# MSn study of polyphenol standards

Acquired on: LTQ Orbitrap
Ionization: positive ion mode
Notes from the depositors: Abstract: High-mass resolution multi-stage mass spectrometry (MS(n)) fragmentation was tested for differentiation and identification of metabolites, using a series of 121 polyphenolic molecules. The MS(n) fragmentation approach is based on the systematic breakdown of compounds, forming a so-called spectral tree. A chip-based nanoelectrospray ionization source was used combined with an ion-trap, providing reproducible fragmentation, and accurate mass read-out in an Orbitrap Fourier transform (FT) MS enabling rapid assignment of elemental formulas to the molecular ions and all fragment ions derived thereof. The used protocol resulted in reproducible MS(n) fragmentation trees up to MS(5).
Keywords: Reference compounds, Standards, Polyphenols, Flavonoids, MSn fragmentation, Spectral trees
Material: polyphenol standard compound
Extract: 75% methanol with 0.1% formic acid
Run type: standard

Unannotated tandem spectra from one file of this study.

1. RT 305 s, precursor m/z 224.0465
[139.053/3 140.061/11 141.069/6 168.056/42 169.064/36 195.043/10 196.051/100 197.059/62 224.046/32]

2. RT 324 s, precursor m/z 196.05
[55.005/5 73.003/7 73.056/5 76.987/5 118.885/5 124.048/6 141.069/10 157.162/6 160.982/5 168.056/57 169.064/100 174.040/6]

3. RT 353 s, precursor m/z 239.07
[181.064/21 197.059/12 209.059/10 211.075/15 225.054/100]

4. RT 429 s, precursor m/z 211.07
[58.915/7 73.015/6 75.956/6 76.991/7 96.974/8 99.894/6 101.970/7 112.127/8 126.088/7 126.160/7 131.886/7 163.858/7 168.056/12 181.064/22 183.080/27 196.051/100 197.059/10 198.840/9 198.923/27 203.237/7 205.106/7]

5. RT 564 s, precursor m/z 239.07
[147.043/12 168.056/4 181.064/3 183.079/9 196.051/16 198.921/5 211.075/100 224.047/4 225.054/10 239.069/10]

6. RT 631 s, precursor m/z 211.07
[96.952/3 155.085/5 163.896/3 165.069/6 168.056/13 183.079/16 196.051/100]

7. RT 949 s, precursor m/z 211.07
[51.055/5 54.050/5 60.964/6 68.955/7 68.976/6 73.966/5 75.966/6 84.118/6 89.117/7 89.976/6 92.095/7 121.076/6 130.927/6 149.193/5 168.057/12 181.064/24 183.080/21 194.790/5 196.051/100 197.210/5 198.913/10 202.896/7 208.925/6]

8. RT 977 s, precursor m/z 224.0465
[139.054/3 140.061/9 141.069/5 168.056/44 169.064/34 195.043/10 196.051/100 197.059/65 224.046/31]

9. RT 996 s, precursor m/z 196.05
[50.964/7 65.919/6 78.910/6 88.099/6 106.048/8 108.102/6 125.163/5 140.061/8 152.133/6 168.056/57 169.064/100]

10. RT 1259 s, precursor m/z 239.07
[147.043/12 161.023/3 168.056/3 183.080/8 196.051/16 198.914/4 211.075/100 224.046/6 239.069/11]

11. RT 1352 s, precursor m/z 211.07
[93.883/3 107.982/3 143.902/3 165.069/6 168.057/13 183.079/16 196.051/100 198.042/3 198.909/5 208.047/3]
